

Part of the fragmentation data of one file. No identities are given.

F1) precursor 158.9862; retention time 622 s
117.960,100 76.928,37 135.971,35 76.933,33 55.935,29 128.951,23 146.962,15 135.946,14
94.944,11 153.956,9

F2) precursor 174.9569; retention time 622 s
151.940,100 133.930,48 174.956,12 169.951,10 92.904,6 116.972,5 92.901,4 84.960,2

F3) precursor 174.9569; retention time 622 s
151.939,100 133.929,46 174.955,11 92.901,10 169.951,9 84.960,8 116.972,4 92.950,3

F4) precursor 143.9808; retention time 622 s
116.972,100 120.965,42 114.956,26 132.967,18 115.964,16 58.943,10 117.980,9 75.945,9
57.935,8 139.988,8 61.928,7 102.956,7

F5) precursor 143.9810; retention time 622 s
111.020,100 110.020,71 112.018,39 139.988,38 141.983,15 113.964,9 138.996,6 113.017,6
109.023,5 141.959,3 143.981,2 140.996,2 114.017,2 140.991,2 115.964,1

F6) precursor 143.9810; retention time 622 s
116.972,100 120.965,41 114.956,28 132.967,19 115.964,18 58.943,12 57.935,8 117.980,8
61.928,8 75.945,8 139.988,8 102.956,7 98.961,6

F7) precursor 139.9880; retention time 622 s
116.972,100 57.935,19 98.961,7 139.988,7 74.096,3 70.942,2 111.969,2 126.968,1
54.947,1

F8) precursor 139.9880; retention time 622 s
116.972,100 74.096,90 57.935,20 70.942,16 111.968,14

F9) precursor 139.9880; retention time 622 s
116.972,100 57.935,22 139.988,9

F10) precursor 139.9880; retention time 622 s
116.972,100 57.935,17

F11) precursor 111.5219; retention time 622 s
88.004,100 89.002,89 97.010,51 98.007,46 106.015,5 70.942,5 107.012,3 78.999,3
79.997,3

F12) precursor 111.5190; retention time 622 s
88.004,100 89.002,89 97.010,58 98.007,48 70.942,7 78.999,4

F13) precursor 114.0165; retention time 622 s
72.937,100 90.948,43 108.958,9 91.001,7 100.006,4

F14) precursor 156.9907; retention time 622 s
115.964,100 133.975,33 74.938,26 74.931,15 92.948,10 156.991,7

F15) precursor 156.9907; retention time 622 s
115.964,100 133.975,34 74.938,26 92.948,10 156.991,8

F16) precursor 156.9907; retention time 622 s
115.964,100 74.931,37 133.976,32 74.938,24

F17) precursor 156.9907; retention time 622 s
115.964,100 133.976,36 74.938,26 74.931,24

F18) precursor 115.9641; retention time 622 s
74.938,100 92.948,45 115.964,28 60.045,17

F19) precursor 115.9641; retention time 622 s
74.938,100 74.931,69 92.948,43 115.964,28

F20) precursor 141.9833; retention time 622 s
72.937,100 113.964,90 90.948,49 56.942,44 131.974,39 118.967,25 108.958,8

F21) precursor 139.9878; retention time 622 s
116.972,100 74.096,42 57.935,20 70.942,11 111.968,11 139.988,10

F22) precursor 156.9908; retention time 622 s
115.964,100 133.975,34 74.938,25 74.931,16 92.948,11 156.991,7

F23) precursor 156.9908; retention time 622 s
115.964,100 133.975,32 74.938,26 92.948,10 156.991,8

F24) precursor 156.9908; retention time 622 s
115.964,100 133.976,34 74.931,32 74.938,25 92.948,10

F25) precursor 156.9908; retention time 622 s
115.964,100 133.976,33 74.931,30 74.938,25

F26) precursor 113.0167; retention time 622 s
90.001,100 99.006,60 71.952,59 71.940,46

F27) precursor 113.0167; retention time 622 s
90.001,100 99.006,68 71.940,34

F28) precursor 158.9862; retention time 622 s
117.960,100 135.970,36 76.933,31 55.935,24 128.951,22 76.928,15 146.962,15 135.946,13
94.944,11 153.956,10

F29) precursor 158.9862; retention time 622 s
117.960,100 135.970,35 76.933,32 94.944,12 158.986,7 128.951,5

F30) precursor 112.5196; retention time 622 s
89.002,100 98.007,60 90.001,26 99.006,15 71.940,7

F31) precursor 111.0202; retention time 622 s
88.004,100 97.010,59 106.015,4 78.999,3 57.935,1

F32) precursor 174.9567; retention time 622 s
111.020,100 110.020,76 112.018,40 139.988,32 154.990,23 141.983,12 156.991,8 113.964,7
172.956,6 113.017,6 109.022,5 144.982,4 158.986,3 174.957,3 163.991,3 115.964,2
143.981,2 146.980,2 114.016,2 140.996,1 165.991,1 152.995,1 140.991,1 174.953,1

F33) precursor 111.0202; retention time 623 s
88.004,100 97.010,59 106.015,5 78.999,3 57.935,1

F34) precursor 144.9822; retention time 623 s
121.966,100 62.929,21 144.982,10 103.956,8 120.965,3

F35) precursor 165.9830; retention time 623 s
142.967,100 115.964,55 133.975,16 165.983,11 116.972,11 83.930,4 156.991,3

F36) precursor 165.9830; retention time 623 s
142.967,100 115.964,11 165.983,10 83.930,6 133.975,4

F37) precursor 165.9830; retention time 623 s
142.967,100 165.983,9 115.964,6

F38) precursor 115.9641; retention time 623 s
111.020,100 110.020,71 112.018,39 113.964,7 113.017,6 109.023,5 115.964,2 114.017,2

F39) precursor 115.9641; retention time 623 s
74.938,100 92.948,42 115.964,28 60.045,17

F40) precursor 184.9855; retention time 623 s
114.956,100 132.967,74 115.964,63 116.972,57 84.960,53 161.970,49 117.980,32 101.950,30
133.975,25 162.007,22 139.988,19 74.938,17 119.960,17 137.971,15

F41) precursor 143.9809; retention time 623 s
116.972,100 120.965,44 114.956,25 132.967,17 115.964,17 58.943,10 117.980,9 75.945,8
57.935,8 61.928,8 102.956,7 139.988,7

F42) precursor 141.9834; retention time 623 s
72.937,100 113.964,95 90.948,51 131.974,41 56.942,39 118.967,28 108.958,8

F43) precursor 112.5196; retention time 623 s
89.002,100 98.007,59 90.001,28 99.006,17 71.940,8

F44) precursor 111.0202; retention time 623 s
88.004,100 97.010,62 106.015,5 78.999,4 57.935,2

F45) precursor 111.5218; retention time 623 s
88.004,100 89.002,90 97.010,61 98.007,50 70.942,10

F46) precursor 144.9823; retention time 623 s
139.988,100 141.983,38 113.964,20 144.982,14 138.996,11 115.964,7 140.996,5 140.991,4
117.960,2 142.984,2 142.991,2 112.967,1 142.987,1 111.968,1

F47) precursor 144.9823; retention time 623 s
121.966,100 62.929,21 144.982,10 103.956,8 120.965,4

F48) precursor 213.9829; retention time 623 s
111.020,100 110.020,75 112.018,40 139.988,33 102.034,24 154.990,24 182.985,16 141.983,13
184.986,12 156.991,8 207.018,8 167.013,8 181.014,7 113.964,6 113.017,6 172.956,6
205.017,5 144.982,5 109.023,4 186.981,4 138.995,4 158.986,3 174.957,3 125.986,3
209.013,3 163.991,3 213.983,3 183.010,3

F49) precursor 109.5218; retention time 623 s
87.004,100 96.009,12 77.999,12 86.007,4 72.937,3

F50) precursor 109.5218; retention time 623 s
87.004,100 77.999,12 96.010,12 98.512,11 86.506,10

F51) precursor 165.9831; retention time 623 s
165.983,100 130.522,98
